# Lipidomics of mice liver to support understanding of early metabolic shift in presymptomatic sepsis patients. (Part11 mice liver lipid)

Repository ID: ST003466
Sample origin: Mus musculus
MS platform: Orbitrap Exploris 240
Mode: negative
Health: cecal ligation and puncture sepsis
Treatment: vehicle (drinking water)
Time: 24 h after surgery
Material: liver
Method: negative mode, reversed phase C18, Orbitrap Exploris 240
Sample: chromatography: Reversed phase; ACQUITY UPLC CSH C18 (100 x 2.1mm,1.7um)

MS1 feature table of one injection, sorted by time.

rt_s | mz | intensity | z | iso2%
455 | 834.566 | 1.3e5 | - | -
455 | 835.566 | 1.3e5 | - | -
455 | 952.491 | 1.1e5 | - | -
455 | 445.084 | 9.3e4 | - | -
456 | 203.082 | 2.2e5 | - | -
456 | 505.052 | 1.9e5 | - | -
456 | 940.541 | 1.8e5 | - | -
456 | 201.071 | 1.6e5 | - | -
456 | 227.493 | 1.1e5 | - | -
456 | 200.894 | 9.2e4 | - | -
456 | 202.073 | 9.0e4 | - | -
457 | 820.550 | 2.5e5 | - | -
457 | 593.122 | 2.4e5 | 1 | -
457 | 873.556 | 1.8e5 | - | -
457 | 507.050 | 8.9e4 | - | -
457 | 802.482 | 4.0e5 | 1 | -
457 | 795.533 | 2.5e5 | - | -
457 | 757.190 | 2.0e5 | 1 | 61
457 | 948.491 | 1.6e5 | 1 | -
457 | 1016.481 | 1.6e5 | - | -
457 | 836.545 | 1.5e5 | - | -
458 | 607.328 | 3.7e5 | 1 | -
458 | 917.543 | 2.5e5 | 1 | -
458 | 641.107 | 1.5e5 | 1 | -
458 | 465.247 | 1.4e5 | - | -
458 | 565.281 | 1.1e5 | - | -
458 | 831.195 | 8.8e4 | - | -
458 | 300.013 | 7.1e4 | - | -
458 | 816.540 | 6.4e4 | - | -
459 | 954.508 | 2.0e5 | 1 | -
459 | 938.474 | 1.5e5 | - | -
459 | 956.489 | 1.0e5 | - | -
459 | 985.529 | 1.0e5 | 1 | -
459 | 1046.497 | 1.0e5 | - | -
459 | 445.238 | 8.8e4 | - | -
459 | 507.294 | 7.0e4 | - | -
459 | 922.496 | 3.1e5 | 1 | -
459 | 207.976 | 3.0e5 | - | -
459 | 1062.477 | 2.7e5 | 1 | -
459 | 1008.540 | 1.1e5 | - | -
459 | 417.207 | 9.2e4 | - | -
460 | 793.168 | 2.5e5 | 1 | 83
460 | 903.113 | 2.3e5 | 1 | -
460 | 871.183 | 2.0e5 | 1 | -
460 | 990.478 | 2.0e5 | - | -
460 | 1130.462 | 1.8e5 | 1 | 32
460 | 829.193 | 1.0e5 | 1 | -
460 | 347.020 | 8.4e4 | - | -
460 | 929.510 | 7.2e4 | - | -
460 | 873.157 | 3.7e5 | 1 | 64
460 | 1068.492 | 3.1e5 | 1 | -
460 | 1006.523 | 1.9e5 | - | -
460 | 984.530 | 1.3e5 | - | -
460 | 1017.489 | 1.1e5 | 1 | -
461 | 208.977 | 1.4e5 | - | -
461 | 1032.531 | 1.2e5 | 1 | -
461 | 1192.433 | 8.7e4 | - | -
461 | 1006.458 | 8.5e4 | - | -
461 | 1198.449 | 8.4e4 | - | -
461 | 1004.524 | 7.8e4 | - | -
461 | 1064.482 | 7.1e4 | - | -
462 | 249.978 | 2.5e5 | - | -
462 | 902.112 | 2.5e5 | - | -
462 | 239.949 | 2.3e5 | - | -
462 | 215.868 | 1.8e5 | - | -
462 | 225.897 | 1.4e5 | - | -
462 | 928.505 | 1.4e5 | - | -
462 | 229.921 | 1.3e5 | - | -
462 | 239.903 | 1.2e5 | - | -
462 | 688.492 | 1.2e5 | 1 | -
462 | 1061.474 | 1.1e5 | - | -
462 | 271.921 | 1.0e5 | - | -
462 | 892.083 | 1.0e5 | 1 | 85
462 | 1136.481 | 9.9e4 | 1 | -
462 | 1058.468 | 9.4e4 | 1 | 44
462 | 318.937 | 8.9e4 | - | -
462 | 231.918 | 8.5e4 | - | -
462 | 281.950 | 8.5e4 | - | -
462 | 992.478 | 8.0e4 | - | -
462 | 1100.514 | 7.1e4 | - | -
462 | 205.988 | 7.0e4 | - | -
462 | 905.111 | 7.0e4 | - | -
462 | 1120.437 | 7.0e4 | - | -
462 | 313.968 | 6.9e4 | - | -
462 | 241.946 | 6.8e4 | - | -
462 | 1146.440 | 6.4e4 | - | -
462 | 956.520 | 6.3e4 | - | -
462 | 1084.469 | 1.1e5 | 1 | -
462 | 944.488 | 9.6e4 | - | -
462 | 495.244 | 7.9e4 | - | -
463 | 851.563 | 7.9e4 | - | -
463 | 467.189 | 6.6e4 | - | -
463 | 203.978 | 6.5e4 | - | -
464 | 204.974 | 2.5e5 | - | -
464 | 261.892 | 1.2e5 | - | -
464 | 225.002 | 6.5e4 | - | -
464 | 221.842 | 1.9e5 | - | -
464 | 254.957 | 1.5e5 | - | -
464 | 504.135 | 9.1e4 | - | -
465 | 1156.477 | 8.8e4 | - | -
465 | 257.955 | 7.8e4 | - | -
465 | 212.946 | 7.8e4 | - | -
465 | 970.497 | 6.9e4 | - | -
466 | 843.166 | 1.7e5 | 1 | 72
466 | 1095.512 | 7.6e4 | - | -
466 | 362.934 | 7.1e4 | - | -
466 | 786.529 | 2.6e5 | 1 | -
466 | 222.028 | 1.0e5 | - | -
466 | 1042.494 | 6.8e4 | - | -
467 | 880.537 | 2.2e5 | - | -
467 | 943.558 | 8.0e4 | - | -
468 | 1027.523 | 2.3e5 | 1 | -
468 | 1094.508 | 1.5e5 | - | -
468 | 1088.492 | 1.3e5 | - | -
468 | 1033.546 | 7.7e4 | - | -
468 | 891.467 | 6.2e4 | 1 | -
468 | 912.536 | 1.5e5 | - | -
468 | 869.166 | 7.8e4 | - | -
468 | 990.550 | 7.8e4 | - | -
468 | 870.166 | 7.8e4 | - | -
468 | 976.508 | 7.8e4 | 1 | -
468 | 962.554 | 7.4e4 | - | -
468 | 797.534 | 7.1e4 | - | -
468 | 997.421 | 6.8e4 | - | -
468 | 580.494 | 6.7e4 | - | -
469 | 818.547 | 4.2e5 | - | -
469 | 834.189 | 1.8e5 | 1 | -
469 | 521.082 | 1.3e5 | 1 | 26
469 | 1496.068 | 8.6e4 | 1 | 57
469 | 974.507 | 7.0e4 | - | -
470 | 567.088 | 2.5e5 | 1 | 36
470 | 852.491 | 2.4e5 | 1 | 21
470 | 879.194 | 1.5e5 | 1 | 97
470 | 926.426 | 1.4e5 | 1 | -
470 | 893.156 | 1.2e5 | 1 | 79
470 | 942.555 | 1.1e5 | - | -
470 | 980.523 | 9.0e4 | 1 | 63
470 | 821.551 | 7.8e4 | - | -
470 | 865.162 | 6.7e4 | - | -
470 | 277.184 | 6.6e4 | - | -
470 | 964.549 | 3.7e5 | 1 | 17
470 | 814.539 | 3.4e5 | 1 | 16
470 | 1026.520 | 3.2e5 | - | -
470 | 900.482 | 3.2e5 | - | -
470 | 898.569 | 2.1e5 | - | -
470 | 833.189 | 2.0e5 | - | -
470 | 823.480 | 2.0e5 | - | -
470 | 801.503 | 1.3e5 | - | -
470 | 884.438 | 1.2e5 | 1 | -
470 | 914.539 | 1.0e5 | 1 | -
470 | 859.454 | 9.6e4 | - | -
470 | 994.416 | 6.6e4 | 1 | -
470 | 344.135 | 6.5e4 | - | -
471 | 836.475 | 3.5e5 | 1 | 18
471 | 1004.439 | 2.5e5 | 1 | -
471 | 872.487 | 2.5e5 | 1 | -
471 | 845.565 | 1.9e5 | 1 | -
471 | 421.226 | 1.5e5 | - | -
471 | 890.456 | 1.4e5 | - | -
471 | 942.470 | 1.4e5 | 1 | -
471 | 881.541 | 1.3e5 | 1 | -
471 | 920.476 | 1.2e5 | 1 | -
471 | 864.456 | 1.2e5 | 1 | -
471 | 871.163 | 9.9e4 | 1 | -
471 | 902.488 | 9.7e4 | - | -
471 | 799.467 | 8.4e4 | - | -
471 | 950.462 | 8.4e4 | - | -
471 | 860.437 | 7.8e4 | - | -
471 | 888.438 | 6.8e4 | - | -
472 | 796.466 | 3.6e5 | 1 | 38
472 | 773.533 | 3.5e5 | 1 | -
472 | 883.434 | 9.6e4 | - | -
472 | 913.545 | 9.0e4 | - | -
472 | 920.426 | 8.7e4 | - | -
472 | 953.438 | 7.9e4 | - | -
472 | 739.579 | 7.6e4 | - | -
472 | 925.440 | 6.5e4 | - | -
472 | 998.423 | 2.2e5 | 1 | -
472 | 858.453 | 2.1e5 | - | -
472 | 1066.411 | 1.5e5 | 1 | -
472 | 512.166 | 1.2e5 | 1 | -
473 | 942.407 | 1.0e5 | 1 | -
473 | 1072.429 | 8.5e4 | 1 | -
473 | 880.436 | 6.5e4 | 1 | -
474 | 348.984 | 6.4e4 | - | -
474 | 502.137 | 1.5e5 | - | -
474 | 492.109 | 8.8e4 | - | -
474 | 886.442 | 8.0e4 | - | -
474 | 1134.398 | 7.1e4 | - | -
474 | 543.224 | 7.1e4 | - | -
475 | 205.840 | 1.4e5 | - | -
475 | 494.106 | 8.6e4 | - | -
476 | 306.937 | 1.6e5 | - | -
477 | 836.581 | 1.8e5 | 1 | -
477 | 576.863 | 7.4e4 | - | -
477 | 890.588 | 6.5e4 | - | -
478 | 1084.126 | 7.7e4 | - | -
478 | 974.219 | 7.1e4 | - | -
478 | 232.915 | 6.7e4 | - | -
479 | 1063.229 | 1.6e5 | - | -
479 | 203.082 | 1.3e5 | - | -
479 | 1039.207 | 9.1e4 | - | -
479 | 1027.194 | 4.0e5 | - | -
479 | 1177.159 | 1.1e5 | - | -
479 | 998.198 | 9.1e4 | - | -
479 | 1068.206 | 8.2e4 | - | -
479 | 1006.155 | 7.6e4 | - | -
480 | 378.918 | 1.6e5 | - | -
480 | 1068.065 | 1.3e5 | 1 | 80
480 | 294.885 | 1.3e5 | - | -
480 | 995.127 | 1.0e5 | 1 | 95
480 | 999.194 | 9.3e4 | - | -
480 | 1064.124 | 8.1e4 | - | -
480 | 638.833 | 7.1e4 | - | -
480 | 1095.101 | 7.0e4 | - | -
480 | 899.566 | 7.0e4 | - | -
481 | 977.230 | 3.9e5 | 1 | 85
481 | 241.056 | 2.8e5 | - | -
481 | 1065.212 | 2.5e5 | 1 | 57
481 | 993.201 | 2.4e5 | 1 | -
481 | 1064.226 | 1.8e5 | - | -
481 | 1076.111 | 1.5e5 | 1 | 92
481 | 1055.097 | 1.2e5 | 1 | 60
481 | 1048.116 | 1.2e5 | - | -
481 | 1034.163 | 1.1e5 | 1 | 73
481 | 1065.123 | 1.0e5 | 1 | 67
481 | 1113.227 | 8.7e4 | 1 | 55
481 | 1013.230 | 6.7e4 | 1 | -
481 | 1074.179 | 3.1e5 | 1 | 30
481 | 1028.192 | 1.6e5 | - | -
481 | 1080.113 | 1.5e5 | - | -
481 | 1089.184 | 1.4e5 | 1 | 74
481 | 570.846 | 1.3e5 | - | -
481 | 248.900 | 1.3e5 | - | -
481 | 1038.209 | 1.3e5 | - | -
481 | 1160.413 | 1.0e5 | - | -
481 | 1093.430 | 9.9e4 | - | -
481 | 1039.129 | 9.8e4 | - | -
481 | 1037.210 | 9.4e4 | - | -
481 | 987.210 | 9.2e4 | 1 | -
481 | 1132.152 | 9.1e4 | - | -
481 | 867.186 | 8.0e4 | 1 | -
481 | 954.435 | 7.9e4 | - | -
481 | 729.176 | 7.3e4 | - | -
482 | 240.059 | 3.6e5 | 1 | -
482 | 1090.105 | 3.1e5 | 1 | 96
482 | 995.200 | 3.0e5 | 1 | 54
482 | 225.025 | 1.5e5 | - | -
482 | 776.523 | 1.5e5 | 1 | -
482 | 1100.132 | 1.5e5 | 1 | -
482 | 579.070 | 1.1e5 | - | -
482 | 976.233 | 1.0e5 | - | -
482 | 1178.159 | 1.0e5 | 1 | 100
482 | 1063.125 | 1.0e5 | - | -
482 | 1005.151 | 9.7e4 | - | -
482 | 986.213 | 9.1e4 | - | -
482 | 299.044 | 8.4e4 | - | -
482 | 1020.430 | 8.2e4 | 1 | 87
482 | 1308.467 | 6.4e4 | - | -
482 | 1029.097 | 6.3e4 | - | -
482 | 988.152 | 6.2e4 | 1 | -
483 | 461.116 | 3.6e5 | 1 | 29
483 | 862.490 | 2.7e5 | - | -
483 | 224.027 | 2.2e5 | - | -
483 | 1024.436 | 1.7e5 | 1 | -
483 | 1081.112 | 1.6e5 | 1 | 47
483 | 298.047 | 1.4e5 | - | -
483 | 1098.443 | 9.9e4 | - | -
483 | 1049.115 | 9.5e4 | - | -
483 | 1103.132 | 8.9e4 | 1 | -
483 | 927.503 | 8.4e4 | - | -
483 | 1008.462 | 7.9e4 | - | -
483 | 1047.437 | 7.6e4 | - | -
483 | 1075.112 | 7.3e4 | - | -
483 | 985.213 | 7.2e4 | - | -
483 | 998.125 | 6.8e4 | - | -
483 | 206.966 | 6.2e4 | - | -
483 | 884.470 | 2.0e5 | 1 | -
483 | 507.121 | 1.4e5 | 1 | 42
483 | 824.482 | 1.2e5 | 1 | -
483 | 669.120 | 1.2e5 | 1 | -
483 | 898.502 | 1.1e5 | - | -
483 | 879.507 | 1.1e5 | - | -
483 | 580.071 | 7.1e4 | - | -
483 | 1050.520 | 7.1e4 | - | -
484 | 822.481 | 3.3e5 | - | -
484 | 1030.455 | 2.9e5 | 1 | 22
484 | 968.485 | 1.3e5 | 1 | -
484 | 978.441 | 1.2e5 | 1 | -
484 | 952.439 | 1.2e5 | - | -
484 | 827.518 | 8.8e4 | 1 | -
484 | 946.492 | 8.4e4 | - | -
484 | 741.160 | 8.2e4 | - | -
484 | 968.423 | 8.0e4 | - | -
484 | 994.485 | 7.7e4 | - | -
484 | 917.478 | 7.1e4 | - | -
484 | 1161.417 | 6.8e4 | - | -
484 | 239.068 | 6.6e4 | - | -
485 | 1079.112 | 1.9e5 | - | -
485 | 926.498 | 1.8e5 | - | -
485 | 849.494 | 1.7e5 | - | -
485 | 863.493 | 1.7e5 | 1 | -
485 | 203.074 | 1.4e5 | - | -
485 | 1102.132 | 1.2e5 | - | -
485 | 955.552 | 8.3e4 | 1 | -
485 | 909.449 | 7.8e4 | - | -
485 | 946.439 | 7.2e4 | - | -
485 | 906.449 | 7.1e4 | - | -
485 | 322.887 | 6.4e4 | - | -
485 | 239.052 | 6.3e4 | - | -
485 | 920.563 | 1.9e5 | 1 | -
485 | 878.505 | 1.8e5 | - | -
485 | 973.221 | 1.1e5 | - | -
485 | 982.533 | 8.5e4 | 1 | -
485 | 1046.429 | 8.3e4 | - | -
485 | 899.507 | 7.2e4 | - | -
486 | 897.185 | 3.7e5 | - | -
486 | 840.575 | 2.6e5 | 1 | -
486 | 896.483 | 1.9e5 | - | -
486 | 1092.427 | 1.7e5 | - | -
486 | 927.562 | 1.3e5 | 1 | -
486 | 774.536 | 1.3e5 | - | -
486 | 910.452 | 1.1e5 | 1 | -
486 | 969.426 | 8.3e4 | - | -
486 | 982.444 | 7.3e4 | - | -
486 | 1036.406 | 6.7e4 | - | -
487 | 865.590 | 2.7e5 | 1 | -
487 | 934.105 | 1.7e5 | 1 | 32
487 | 892.172 | 1.3e5 | - | -
487 | 838.186 | 1.1e5 | - | -
487 | 859.185 | 1.1e5 | 1 | 87
487 | 916.471 | 1.0e5 | - | -
487 | 932.105 | 2.0e5 | - | -
487 | 924.076 | 1.3e5 | 1 | -
487 | 922.077 | 1.1e5 | - | -
487 | 863.600 | 6.8e4 | - | -
488 | 903.152 | 3.9e5 | 1 | 69
488 | 898.184 | 3.3e5 | 1 | 28
488 | 848.486 | 2.4e5 | - | -
488 | 1480.038 | 1.8e5 | 1 | 47
488 | 923.079 | 1.2e5 | - | -
488 | 653.088 | 1.0e5 | 1 | -
488 | 495.244 | 8.5e4 | - | -
488 | 750.134 | 8.2e4 | - | -
488 | 265.148 | 7.8e4 | - | -
488 | 958.450 | 7.8e4 | - | -
489 | 815.178 | 3.8e5 | 1 | 56
489 | 796.597 | 1.6e5 | - | -
489 | 787.575 | 7.4e4 | 1 | -
489 | 1049.432 | 6.3e4 | - | -
489 | 971.419 | 6.3e4 | - | -
489 | 894.168 | 1.1e5 | 1 | -
489 | 914.457 | 1.1e5 | - | -
489 | 893.169 | 1.0e5 | - | -
490 | 974.422 | 2.1e5 | 1 | -
490 | 749.134 | 2.1e5 | - | -
490 | 933.107 | 1.8e5 | - | -
490 | 1042.412 | 1.6e5 | 1 | -
490 | 862.596 | 1.4e5 | - | -
490 | 981.443 | 1.3e5 | - | -
490 | 829.494 | 1.0e5 | 1 | -
490 | 1452.004 | 1.0e5 | 1 | 68
490 | 918.407 | 8.0e4 | 1 | -
490 | 952.180 | 7.3e4 | - | -
490 | 1111.404 | 6.8e4 | - | -
490 | 896.426 | 6.7e4 | 1 | -
490 | 996.413 | 6.7e4 | - | -
491 | 772.466 | 3.2e5 | 1 | 35
491 | 1430.024 | 2.5e5 | 1 | 47
491 | 874.160 | 2.3e5 | 1 | -
491 | 831.585 | 1.9e5 | - | -
491 | 918.470 | 1.6e5 | - | -
491 | 791.561 | 1.3e5 | 1 | -
491 | 897.480 | 9.2e4 | - | -
491 | 859.434 | 8.4e4 | - | -
491 | 879.195 | 8.0e4 | - | -
491 | 1094.508 | 7.7e4 | - | -
491 | 984.546 | 7.4e4 | - | -
491 | 258.952 | 6.2e4 | - | -
491 | 812.475 | 2.8e5 | 1 | -
491 | 798.469 | 2.0e5 | - | -
491 | 799.480 | 1.8e5 | - | -
491 | 811.569 | 1.6e5 | - | -
491 | 840.454 | 1.4e5 | - | -
491 | 922.577 | 1.3e5 | - | -
491 | 862.441 | 1.2e5 | 1 | -
491 | 866.456 | 1.2e5 | 1 | -
491 | 880.196 | 9.8e4 | 1 | -
492 | 980.440 | 2.6e5 | - | -
492 | 521.083 | 2.4e5 | 1 | 29
492 | 876.479 | 2.1e5 | 1 | -
492 | 818.547 | 1.8e5 | 1 | 54
492 | 239.949 | 1.2e5 | - | -
492 | 212.911 | 7.8e4 | - | -
493 | 902.426 | 1.2e5 | 1 | -
493 | 1048.428 | 1.1e5 | - | -
493 | 944.464 | 9.4e4 | 1 | -
493 | 928.426 | 9.2e4 | 1 | 61
493 | 860.439 | 8.5e4 | 1 | -
493 | 777.503 | 8.3e4 | 1 | -
